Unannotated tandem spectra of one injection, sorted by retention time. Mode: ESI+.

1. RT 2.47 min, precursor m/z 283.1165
[283.1143/100; 280.0132/17; 209.1133/17; 240.0121/16; 281.1307/16; 207.1424/16; 247.1355/16; 213.1324/15; 265.1046/15; 224.8995/15]

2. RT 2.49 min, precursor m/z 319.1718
[319.1727/100; 291.9105/24; 189.0515/21; 307.1257/21; 215.0556/21; 166.0825/19; 174.1022/18; 120.0750/16; 252.1953/16; 199.1161/14]

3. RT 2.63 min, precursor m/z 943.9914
[943.9919/100; 873.9611/23; 936.3833/22; 451.1313/22; 674.4384/21; 798.1506/21; 296.3468/20; 563.7115/18; 865.3809/18; 244.1297/16]

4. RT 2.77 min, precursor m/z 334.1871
[334.1878/100; 113.0586/42; 332.2069/27; 139.0487/25; 264.1488/24; 317.0320/24; 112.0774/23; 191.0390/22; 317.0958/21; 149.0622/21]

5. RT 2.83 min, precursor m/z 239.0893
[239.0895/100; 192.1038/9; 120.0816/6; 166.0901/4; 138.1344/3; 220.0991/3; 133.1043/2; 195.0232/2; 183.0943/2; 175.0731/2]

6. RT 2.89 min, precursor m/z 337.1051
[337.1059/100; 178.0604/34; 275.2115/32; 335.1400/32; 279.1703/29; 181.0518/28; 197.0081/27; 235.0854/23; 325.1067/23; 254.9951/21]

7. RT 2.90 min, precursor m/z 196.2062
[196.2079/100; 176.9816/35; 114.1292/17; 187.0604/15; 174.9834/13; 148.9503/11; 158.9739/11; 133.0652/10; 113.9573/9; 152.9531/8]

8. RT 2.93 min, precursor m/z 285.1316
[285.1304/100; 245.0642/21; 162.1105/16; 230.0083/13; 126.0504/12; 283.1344/12; 222.0535/11; 254.8811/10; 267.1937/9; 283.2584/9]

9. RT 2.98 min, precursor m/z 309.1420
[309.1442/100; 139.0482/12; 291.1368/5; 137.0601/3; 292.1381/3; 298.0630/3; 124.1124/2; 176.9619/2; 294.0710/2; 251.1332/2]

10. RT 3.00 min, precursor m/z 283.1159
[283.1154/100; 137.0669/25; 139.0535/18; 204.1011/17; 205.0753/17; 270.0986/17; 203.1094/17; 150.0754/16; 265.1597/16; 107.0684/15]

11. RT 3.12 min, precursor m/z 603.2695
[415.1615/100; 245.0702/46; 227.0583/26; 416.1681/24; 263.0790/18; 433.1626/18; 395.2092/15; 415.2498/14; 416.1086/12; 228.0604/11]

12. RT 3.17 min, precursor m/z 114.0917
[114.0917/100; 113.9656/12]

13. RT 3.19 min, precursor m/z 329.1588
[329.1575/100; 295.0276/9; 306.8979/9; 309.8950/9; 186.0102/9; 269.0809/8; 292.2022/7; 327.1651/7; 160.1433/7; 311.1056/7]

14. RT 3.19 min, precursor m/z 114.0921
[114.0922/100; 110.4638/5]

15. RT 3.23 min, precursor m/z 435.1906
[435.1913/100; 139.0500/39; 107.0489/29; 393.9870/15; 415.8205/14; 96.0405/12; 415.0290/12; 105.0522/12; 108.0493/11; 125.0727/11]

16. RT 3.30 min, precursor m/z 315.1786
[315.1805/100; 149.0580/37; 306.8845/25; 207.1593/24; 297.2020/19; 101.0617/18; 284.0731/17; 206.9587/17; 230.9876/16; 279.1432/16]

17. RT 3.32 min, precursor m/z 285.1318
[285.1314/100; 247.1821/15; 267.0891/14; 184.1700/13; 274.1191/12; 215.0027/11; 175.9779/11; 212.0142/10; 226.1462/10; 139.0439/9]

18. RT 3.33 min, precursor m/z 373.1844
[373.1854/100; 371.1736/30; 311.9919/21; 342.1174/20; 253.8389/19; 371.2522/19; 161.1280/19; 345.0965/19; 363.1696/17; 272.0229/16]

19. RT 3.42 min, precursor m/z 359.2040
[359.2055/100; 128.0728/18; 274.1125/16; 157.1013/15; 228.1392/14; 256.2209/13; 201.1272/12; 226.8446/12; 125.0594/10; 183.9304/10]

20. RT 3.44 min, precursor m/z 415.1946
[415.1932/100; 364.8756/31; 350.0826/27; 413.2190/24; 174.0914/24; 254.8679/23; 396.2355/23; 410.9214/23; 329.0034/22; 380.0717/21]

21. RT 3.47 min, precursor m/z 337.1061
[337.1050/100; 309.3525/28; 318.8571/23; 221.1402/21; 310.7516/21; 291.0839/20; 320.9015/20; 223.9178/19; 281.8990/19; 301.1069/16]

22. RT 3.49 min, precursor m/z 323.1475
[323.1452/100; 310.9729/31; 272.1741/28; 209.0843/26; 321.1905/26; 225.0994/24; 178.1616/22; 304.0514/19; 223.0544/18; 81.0333/18]

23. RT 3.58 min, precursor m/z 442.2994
[442.3018/100; 147.1030/29; 424.8318/21; 173.1117/19; 316.1284/18; 278.9444/18; 117.0909/17; 191.1299/17; 284.1773/17; 207.0993/16]

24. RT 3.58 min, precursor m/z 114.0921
[114.0919/100; 96.0816/30]

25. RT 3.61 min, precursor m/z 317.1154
[317.1164/100; 249.0334/41; 291.0365/33; 219.0202/29; 247.0950/28; 194.0538/26; 185.0403/26; 182.9973/24; 301.0794/24; 130.0525/23]

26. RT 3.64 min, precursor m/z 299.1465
[299.1459/100; 174.9678/17; 272.9372/15; 297.1601/15; 254.9129/12; 271.0552/12; 239.0890/11; 275.0370/11; 281.1583/10; 297.1978/9]

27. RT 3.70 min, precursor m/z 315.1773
[315.1779/100; 203.9814/20; 221.9285/19; 137.9144/19; 127.0382/18; 149.0566/17; 130.0546/17; 241.0649/16; 294.9187/16; 124.1037/13]

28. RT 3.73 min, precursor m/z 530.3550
[530.3588/100; 499.0189/42; 133.0882/33; 507.4937/30; 103.0797/29; 359.0223/29; 235.1650/28; 513.3245/28; 97.9942/27; 147.0992/27]

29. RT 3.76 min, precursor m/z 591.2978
[591.3022/100; 589.3265/42; 382.0698/19; 583.8357/17; 583.1718/16; 348.9806/16; 462.8591/15; 525.3185/15; 341.8706/14; 408.9900/14]

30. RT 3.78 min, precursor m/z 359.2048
[359.2071/100; 179.0421/21; 340.1051/14; 296.8846/14; 156.0718/12; 329.1042/11; 93.0699/9; 300.9681/8; 76.0218/8; 244.2194/8]

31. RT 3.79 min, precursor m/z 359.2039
[359.2034/100; 337.8794/19; 233.9049/18; 330.6558/18; 257.0755/17; 303.1312/14; 184.0949/13; 340.8694/13; 321.3755/12; 245.0977/12]

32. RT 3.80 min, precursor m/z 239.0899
[239.0907/100; 239.1249/22; 239.0466/22; 238.2283/15]

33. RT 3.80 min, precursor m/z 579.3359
[579.3345/100; 559.5240/14; 421.2468/13; 139.0531/11; 254.8326/11; 510.2824/10; 263.1328/10; 144.0881/10; 209.0809/9; 225.0661/9]

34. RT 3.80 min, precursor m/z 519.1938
[519.1943/100; 507.4956/45; 189.0235/36; 494.1895/29; 227.8712/29; 392.1270/29; 437.5005/28; 104.1092/27; 489.4683/27; 170.1591/26]

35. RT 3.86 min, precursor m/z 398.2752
[398.2758/100; 239.1331/33; 352.8679/33; 330.2001/32; 337.1408/28; 325.0887/27; 350.8618/27; 103.0762/25; 175.1071/24; 191.1241/23]

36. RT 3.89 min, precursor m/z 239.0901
[229.1271/100; 212.9201/89; 105.0340/66; 219.1016/66; 122.9550/47; 123.8931/42; 175.9754/16]

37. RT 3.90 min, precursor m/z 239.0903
[239.0908/100; 147.0509/26; 162.0900/26; 155.0562/17; 222.0116/13]

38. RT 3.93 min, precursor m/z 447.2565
[447.2587/100; 164.9112/8; 438.3509/7; 427.0339/7; 122.0247/7; 164.0786/6; 109.0971/6; 337.0857/6; 371.1482/5; 273.1306/5]

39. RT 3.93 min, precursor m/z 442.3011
[442.3020/100; 103.0742/55; 123.1116/27; 116.0693/23; 391.2365/22; 419.1283/22; 354.0095/21; 374.0582/21; 403.1988/20; 147.0992/19]

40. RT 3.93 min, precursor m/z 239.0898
[239.0877/100; 223.1135/20; 177.0360/14; 95.0826/14; 163.0789/14; 111.0443/12]

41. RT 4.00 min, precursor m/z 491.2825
[491.2831/100; 86.0621/18; 489.2794/17; 407.2224/16; 271.1530/16; 177.0944/15; 167.0459/14; 227.1304/14; 305.0868/14; 221.0807/13]

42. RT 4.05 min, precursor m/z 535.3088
[535.3059/100; 365.4391/22; 392.0924/19; 431.3377/19; 246.9788/17; 467.8472/16; 465.6658/16; 416.0769/15; 434.8937/15; 331.1855/15]

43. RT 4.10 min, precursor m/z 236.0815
[236.0820/100; 155.0702/23; 163.0287/11; 214.0841/9; 172.0582/8; 181.0389/6; 124.0462/6; 185.0149/5; 115.0406/5; 156.0802/5]

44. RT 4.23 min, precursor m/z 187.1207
[187.1204/100; 170.9655/19; 162.9379/13]

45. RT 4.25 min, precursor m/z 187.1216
[187.1201/100; 171.0332/16; 95.0865/13; 139.1095/11; 170.9603/7; 130.0477/4]

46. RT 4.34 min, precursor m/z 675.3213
[675.3170/100; 211.1133/28; 625.1691/24; 123.0476/22; 536.8789/22; 249.8473/20; 365.1608/20; 389.1832/20; 409.9248/20; 279.1269/19]

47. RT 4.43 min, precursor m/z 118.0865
[118.0867/100; 93.1199/5]

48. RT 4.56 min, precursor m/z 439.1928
[439.1922/100; 109.0991/23; 350.3990/22; 384.0806/22; 207.1417/21; 339.8260/21; 314.1020/18; 391.8274/18; 398.8318/18; 147.0506/18]

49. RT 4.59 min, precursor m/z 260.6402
[240.2323/100; 249.1309/94; 250.1326/30; 231.1210/23; 183.1378/22; 240.1296/22; 258.1362/21; 189.0596/20; 187.1205/20; 192.1319/18]

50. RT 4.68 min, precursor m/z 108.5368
[98.5120/100; 87.0031/45; 89.5025/38]

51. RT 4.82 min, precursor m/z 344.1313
[240.2321/100; 344.1325/87; 251.0829/38; 241.2378/31; 254.2506/29; 155.0707/26; 291.0796/13; 181.0689/12; 236.0796/11; 156.0709/11]

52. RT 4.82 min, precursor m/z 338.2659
[338.2654/100; 220.9031/28; 238.1456/24; 323.8905/24; 280.8197/23; 184.0762/20; 336.1505/20; 97.0835/19; 179.0796/16; 317.1131/16]

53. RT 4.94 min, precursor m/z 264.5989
[133.0641/100; 244.0866/26; 230.9269/24; 134.0668/23; 245.9156/23; 253.0936/23; 233.0410/22; 191.0360/21; 243.0509/21; 173.0079/20]

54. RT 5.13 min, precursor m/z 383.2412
[383.2402/100; 381.2643/28; 294.0067/19; 249.0803/17; 92.0146/15; 292.1622/14; 193.0869/12; 299.1269/12; 175.1364/12; 83.0881/11]

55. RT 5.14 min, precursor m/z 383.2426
[383.2401/100; 381.2564/23; 305.0699/23; 352.7076/21; 250.2099/18; 345.9891/17; 158.0965/15; 366.2012/14; 159.0771/13; 381.1796/13]

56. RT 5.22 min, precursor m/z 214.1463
[214.1473/100; 205.1379/45; 208.7993/26; 204.0175/24; 211.0354/23; 194.9898/21; 84.9866/21; 190.0027/18; 150.0461/18; 204.9982/17]

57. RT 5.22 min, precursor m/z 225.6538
[214.1464/100; 223.1523/92; 215.1635/49; 194.2480/39; 205.1435/30; 214.2387/30; 214.1918/29; 158.0138/28; 215.1430/26; 214.2647/22]

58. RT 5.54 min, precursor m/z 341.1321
[341.1299/100; 240.2314/85; 136.9187/44; 323.2349/44; 169.1554/43; 246.0717/43; 339.2906/41; 190.9573/39; 148.0668/35; 228.9007/35]

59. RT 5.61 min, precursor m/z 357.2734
[357.2693/100; 341.1274/97; 130.0504/85; 129.0668/60; 147.0772/40; 299.1402/35; 101.0716/34; 130.0160/33; 228.2373/31; 84.0400/27]

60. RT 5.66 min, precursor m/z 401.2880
[401.2846/100; 293.9071/24; 364.1645/18; 377.1654/18; 234.9297/18; 167.1077/16; 240.0918/16; 391.1855/16; 327.1169/15; 383.0709/15]

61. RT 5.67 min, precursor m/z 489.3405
[489.3369/100; 173.0864/21; 476.2274/18; 319.8746/17; 407.3645/17; 266.0973/17; 300.8475/16; 367.8601/16; 228.0639/14; 213.1145/13]

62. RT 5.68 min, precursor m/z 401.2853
[401.2869/100; 377.1773/17; 382.7049/10; 119.0666/10; 232.9317/10; 173.0080/9; 243.0355/9; 384.2843/9; 396.0535/9; 319.3550/8]

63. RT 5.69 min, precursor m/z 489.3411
[489.3427/100; 389.7888/13; 343.0207/12; 371.1449/12; 487.3127/11; 298.0908/10; 368.8695/10; 405.1772/10; 378.2765/10; 376.8370/9]

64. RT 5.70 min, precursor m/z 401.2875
[401.2873/100; 223.9295/12; 290.9342/11; 245.0731/11; 259.0818/11; 385.0887/11; 295.2025/10; 191.1021/9; 381.0662/9; 314.0812/8]

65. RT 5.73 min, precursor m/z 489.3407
[489.3390/100; 136.1170/12; 90.0535/10; 295.1237/10; 239.1269/9; 347.2007/9; 330.8698/8; 361.1229/8; 463.3560/8; 469.2993/8]

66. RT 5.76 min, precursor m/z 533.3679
[533.3650/100; 498.4850/24; 249.0863/24; 403.7673/20; 530.4158/19; 210.9803/18; 395.4750/18; 463.9097/18; 469.3256/17; 473.3594/16]

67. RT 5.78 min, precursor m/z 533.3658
[533.3631/100; 447.8544/32; 223.2089/31; 531.3415/29; 480.9544/28; 519.9554/27; 476.7883/26; 328.7903/25; 279.1436/23; 305.1772/23]

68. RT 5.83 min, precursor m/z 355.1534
[355.1524/100; 142.9401/19; 247.1728/19; 202.0151/17; 297.2078/15; 219.1545/15; 263.1527/15; 238.8747/14; 227.0577/13; 291.2096/13]

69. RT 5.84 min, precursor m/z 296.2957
[296.2968/100; 251.0168/25; 183.1562/21; 79.0450/17; 252.8564/14; 263.1948/9; 276.2534/9; 127.0607/6]

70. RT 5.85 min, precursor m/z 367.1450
[367.1488/100; 287.1971/53; 243.1639/37; 261.1698/37; 225.1550/32; 349.1819/32; 358.0081/31; 269.1959/29; 358.1551/28; 261.1408/26]

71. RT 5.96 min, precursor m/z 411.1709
[331.2177/100; 393.1673/73; 243.1682/69; 287.1869/55; 310.1101/53; 349.2261/52; 261.1758/49; 313.2097/45; 325.0142/45; 305.2012/40]

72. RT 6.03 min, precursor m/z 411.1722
[411.1717/100; 349.2269/88; 393.1681/77; 331.2141/59; 241.1472/55; 175.1067/41; 261.1725/35; 225.1576/29; 332.2315/27; 287.1919/27]

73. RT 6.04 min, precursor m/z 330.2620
[120.0677/100; 310.3190/29; 312.3202/26; 215.1757/21; 295.2789/21; 95.0733/21; 267.8684/19; 256.2441/15; 122.0626/13; 224.8940/7]

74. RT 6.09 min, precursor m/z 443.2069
[443.2061/100; 142.9400/11; 363.2479/6; 399.1189/6; 160.9486/5; 315.2118/5; 230.1559/5; 299.2747/4; 441.2206/4; 261.1053/4]

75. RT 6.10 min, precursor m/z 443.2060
[443.2053/100; 142.9380/7; 363.2483/4; 421.1377/3; 142.8624/2; 441.3089/2; 319.2343/2; 161.0979/2; 230.0384/2; 347.0233/2]

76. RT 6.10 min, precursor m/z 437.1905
[437.1894/100; 287.1913/43; 261.1722/28; 341.2740/24; 421.2249/23; 357.2323/22; 375.2427/22; 225.1552/20; 243.1656/20; 241.1487/19]

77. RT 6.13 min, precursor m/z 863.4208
[443.2069/100; 863.4244/25; 444.2053/23; 455.1876/7; 310.2354/6; 595.9175/6; 729.4792/6; 276.0313/5; 443.0837/5; 445.2052/5]

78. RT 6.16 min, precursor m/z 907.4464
[487.2310/100; 443.2020/34; 907.4443/29; 488.2371/25; 489.2341/18; 445.2125/9; 444.2087/8; 399.1945/8; 488.3640/6; 218.1474/6]

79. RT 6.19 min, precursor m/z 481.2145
[481.2118/100; 261.1747/17; 287.1875/16; 375.2393/16; 401.2562/13; 243.1637/12; 279.1792/11; 301.1721/10; 402.2557/9; 269.1767/9]

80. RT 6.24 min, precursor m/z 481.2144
[481.2141/100; 375.2408/31; 419.2613/19; 420.2778/19; 241.1488/18; 313.2067/18; 472.2342/17; 401.2621/15; 399.2467/13; 288.1594/12]

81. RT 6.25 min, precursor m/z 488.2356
[407.3388/100; 488.2315/55; 408.3404/41; 133.0846/22; 89.0619/18; 239.1517/17; 301.2673/14; 213.2264/11; 262.8623/11; 367.2813/10]

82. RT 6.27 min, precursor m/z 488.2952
[407.3368/100; 239.1516/27; 408.3405/27; 367.2742/19; 240.1506/18; 407.2978/11; 133.0855/11; 89.0623/8; 481.2037/8; 470.2752/8]

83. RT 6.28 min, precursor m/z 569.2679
[569.2617/100; 489.3096/54; 445.2873/29; 357.2337/23; 445.3422/21; 233.0746/20; 241.1392/19; 332.2191/19; 342.1323/19; 305.2018/19]

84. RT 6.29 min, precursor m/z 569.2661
[569.2676/100; 489.3100/32; 233.0712/22; 445.2844/19; 277.0965/17; 357.2279/16; 490.3111/15; 225.1576/13; 251.0833/13; 567.2201/12]

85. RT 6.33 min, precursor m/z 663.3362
[663.3373/100; 543.3874/15; 544.3877/4; 545.3922/4; 239.0878/3; 411.3115/3; 499.3583/2; 283.1127/2; 543.3271/2; 315.0988/2]

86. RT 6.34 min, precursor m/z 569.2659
[569.2665/100; 489.3018/34; 445.2850/28; 251.0808/18; 401.2532/17; 261.1739/17; 233.0702/16; 277.0930/14; 115.0398/12; 269.1697/11]

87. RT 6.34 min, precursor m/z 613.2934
[613.2916/100; 533.3318/28; 445.2739/20; 277.0931/18; 233.0682/17; 251.0773/15; 223.1348/15; 261.1698/14; 207.0562/12; 377.2509/12]

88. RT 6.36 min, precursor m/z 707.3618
[707.3629/100; 587.4108/28; 588.4148/10; 607.4334/6; 265.0993/5; 309.2260/4; 353.1520/4; 326.1415/4; 605.2341/4; 133.0857/4]

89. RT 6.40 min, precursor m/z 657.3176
[657.3215/100; 561.3956/73; 562.3955/34; 577.3642/27; 277.0968/26; 563.4040/18; 375.2459/13; 305.2296/11; 533.3434/11; 401.2721/11]

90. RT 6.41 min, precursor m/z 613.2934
[613.2925/100; 352.7633/38; 394.8614/28; 235.0733/26; 175.0993/26; 534.3320/26; 287.1829/24; 480.2082/24; 322.1298/23; 122.0996/23]

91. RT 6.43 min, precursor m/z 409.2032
[409.2016/100; 407.2683/27; 353.1936/26; 247.0131/25; 239.0933/23; 358.2321/22; 367.1389/20; 385.1436/20; 388.8929/20; 327.2180/19]

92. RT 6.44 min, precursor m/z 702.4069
[605.4221/100; 606.4291/50; 607.4260/17; 569.2521/16; 233.0769/13; 377.2546/12; 445.2840/12; 335.1329/12; 512.4630/11; 270.1933/11]

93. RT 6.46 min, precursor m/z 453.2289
[453.2301/100; 402.7578/32; 402.2584/30; 373.8780/25; 411.8025/22; 451.2414/22; 369.1567/20; 405.1374/20; 432.3270/19; 151.0773/18]

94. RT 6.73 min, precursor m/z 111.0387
[79.0166/100; 88.0222/95; 109.0181/89; 98.9764/84; 101.0035/32]

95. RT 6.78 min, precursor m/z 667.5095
[351.2488/100; 339.2488/47; 352.2519/41; 340.2744/23; 337.1016/21; 454.9626/17; 352.2957/15; 175.1124/15; 380.8174/15; 496.2020/15]

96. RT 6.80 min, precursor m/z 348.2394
[237.2198/100; 113.0596/98; 163.1514/95; 117.9586/69; 109.1034/64; 290.8593/64; 330.1166/62; 97.1011/57; 317.2158/55; 311.1831/50]

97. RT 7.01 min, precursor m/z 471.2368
[471.2368/100; 468.3078/8; 351.2771/8; 451.2704/7; 469.2176/7; 468.8510/6; 199.0848/6; 313.2736/6; 142.9301/6; 449.2168/6]

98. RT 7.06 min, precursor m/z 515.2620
[515.2609/100; 506.9879/11; 404.7052/10; 398.2758/9; 435.3639/9; 418.2048/8; 392.2785/8; 412.2194/8; 255.2025/7; 433.2929/7]

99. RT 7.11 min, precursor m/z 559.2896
[559.2915/100; 526.3646/15; 455.3453/13; 294.1464/12; 297.2112/12; 211.0469/11; 355.2213/11; 479.3881/11; 534.3215/11; 526.3189/11]

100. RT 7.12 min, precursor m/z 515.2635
[515.2604/100; 435.3659/23; 395.3058/10; 436.3611/9; 513.3447/8; 513.2286/7; 482.8292/6; 142.9334/5; 195.1117/5; 237.0617/5]

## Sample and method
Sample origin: Homo sapiens
Instrument: maXis
Method: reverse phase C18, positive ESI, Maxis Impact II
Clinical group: healthy
Time: Week 7
Material: skin swab, armpit
Project: Lululemon clothes study
Repository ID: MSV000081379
